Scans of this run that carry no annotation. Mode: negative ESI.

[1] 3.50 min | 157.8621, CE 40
mz[61.9873]=12
mz[70.9976]=10
mz[86.9927]=19
mz[102.9876]=31
mz[114.9877]=17
mz[125.8720]=8
mz[130.9827]=100
mz[131.9839]=6
mz[157.8627]=11

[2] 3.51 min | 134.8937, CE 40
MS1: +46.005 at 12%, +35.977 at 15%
mz[92.0241]=21
mz[99.9248]=4
mz[134.8938]=100

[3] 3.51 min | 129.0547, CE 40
mz[61.9872]=30
mz[68.7284]=23
mz[102.9879]=100

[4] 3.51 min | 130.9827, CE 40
mz[102.9875]=100
mz[115.9194]=56

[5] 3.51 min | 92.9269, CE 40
mz[92.9270]=100

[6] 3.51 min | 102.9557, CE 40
mz[50.9854]=97
mz[56.9985]=87
mz[62.9353]=87
mz[71.8821]=75
mz[82.0356]=86
mz[85.9942]=90
mz[92.0615]=83
mz[92.9594]=100

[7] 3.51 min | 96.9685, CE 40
mz[51.8412]=3
mz[78.9580]=100
mz[79.9561]=11

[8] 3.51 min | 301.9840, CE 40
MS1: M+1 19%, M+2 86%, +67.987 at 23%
mz[65.0750]=8
mz[101.9582]=14
mz[129.9540]=31
mz[147.9652]=91
mz[148.9661]=13
mz[149.9634]=18
mz[192.0081]=11
mz[205.8604]=8
mz[217.9864]=43
mz[220.0034]=44
mz[238.0131]=26
mz[273.9913]=11
mz[301.9851]=100

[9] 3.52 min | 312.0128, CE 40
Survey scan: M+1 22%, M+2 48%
mz[83.8737]=10
mz[95.9925]=12
mz[111.9878]=18
mz[139.9828]=33
mz[157.9939]=100
mz[158.9947]=12
mz[159.9919]=12
mz[217.9884]=15
mz[220.0031]=11
mz[238.0099]=12

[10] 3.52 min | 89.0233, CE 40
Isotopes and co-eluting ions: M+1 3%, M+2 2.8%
mz[68.9712]=1
mz[71.0130]=2
mz[87.0079]=2
mz[89.0233]=100

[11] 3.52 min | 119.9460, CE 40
mz[61.9871]=100
mz[76.9643]=12
mz[92.9590]=49
mz[92.9711]=9
mz[109.9076]=8

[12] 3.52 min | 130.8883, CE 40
mz[75.9549]=4
mz[102.9878]=15
mz[115.9190]=8
mz[130.8883]=100

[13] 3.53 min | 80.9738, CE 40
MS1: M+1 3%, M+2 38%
mz[80.9158]=100

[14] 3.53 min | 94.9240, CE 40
mz[78.9580]=100
mz[79.9557]=7
mz[94.9239]=22

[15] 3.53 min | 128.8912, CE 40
mz[61.9874]=6
mz[88.0391]=7
mz[102.9881]=13
mz[128.8914]=100

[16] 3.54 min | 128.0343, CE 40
mz[57.1832]=15
mz[59.9561]=15
mz[80.1693]=15
mz[105.3830]=15
mz[128.0344]=100

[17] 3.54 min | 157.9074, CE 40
mz[61.9874]=12
mz[70.9979]=10
mz[86.9928]=20
mz[102.9877]=32
mz[114.9877]=20
mz[125.8721]=8
mz[127.8692]=3
mz[130.9827]=100
mz[131.9834]=7
mz[157.9073]=9

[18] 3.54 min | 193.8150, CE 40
mz[158.8458]=9
mz[160.8413]=100
mz[193.8154]=4

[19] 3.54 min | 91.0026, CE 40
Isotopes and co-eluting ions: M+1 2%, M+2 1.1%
mz[58.3492]=74
mz[58.7062]=82
mz[63.5788]=89
mz[67.3280]=100
mz[80.1427]=82

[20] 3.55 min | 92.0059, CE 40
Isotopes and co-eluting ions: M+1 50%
mz[57.9636]=100

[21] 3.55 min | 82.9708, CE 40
mz[52.5770]=100

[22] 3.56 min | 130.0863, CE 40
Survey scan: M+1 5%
mz[88.0388]=7
mz[102.9880]=30
mz[130.0863]=100

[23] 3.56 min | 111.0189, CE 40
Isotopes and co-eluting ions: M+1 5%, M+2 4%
mz[60.2294]=14
mz[77.9726]=13
mz[80.1492]=15
mz[111.0188]=100

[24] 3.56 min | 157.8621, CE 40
mz[61.9873]=13
mz[70.9977]=12
mz[86.9928]=21
mz[102.9877]=35
mz[114.9878]=18
mz[125.8723]=7
mz[127.8695]=3
mz[130.9827]=100
mz[131.9834]=5
mz[157.8623]=11

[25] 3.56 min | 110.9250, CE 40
mz[52.5525]=23
mz[52.5796]=21
mz[80.1431]=23
mz[80.1542]=24
mz[110.9246]=100

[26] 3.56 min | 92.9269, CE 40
mz[62.9517]=8
mz[80.1494]=10
mz[87.8477]=9
mz[92.9270]=100

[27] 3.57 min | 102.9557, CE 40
mz[51.5280]=82
mz[62.9960]=100
mz[68.5819]=81
mz[75.7436]=78

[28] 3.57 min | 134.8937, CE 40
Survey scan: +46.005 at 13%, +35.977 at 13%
mz[92.0241]=27
mz[99.9247]=5
mz[134.8938]=100

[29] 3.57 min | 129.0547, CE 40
mz[73.4326]=26
mz[80.1452]=26
mz[102.9877]=100

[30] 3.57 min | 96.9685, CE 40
mz[78.9579]=100
mz[79.9560]=5

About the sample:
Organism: Homo sapiens
Mass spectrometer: Thermo Q Exactive HF-X Orbitrap
Material: gastric cancer cells
Method: negative ion mode
Strain: SNU-668 Erastin-resistant
Genotype: ESRP1 knockdown (shRNA)
This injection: sample source: siESRP1_1; chromatography: Reversed phase; ACQUITY UPLC HSS T3 (100 x 2.1 mm, 1.8 µm)
Study: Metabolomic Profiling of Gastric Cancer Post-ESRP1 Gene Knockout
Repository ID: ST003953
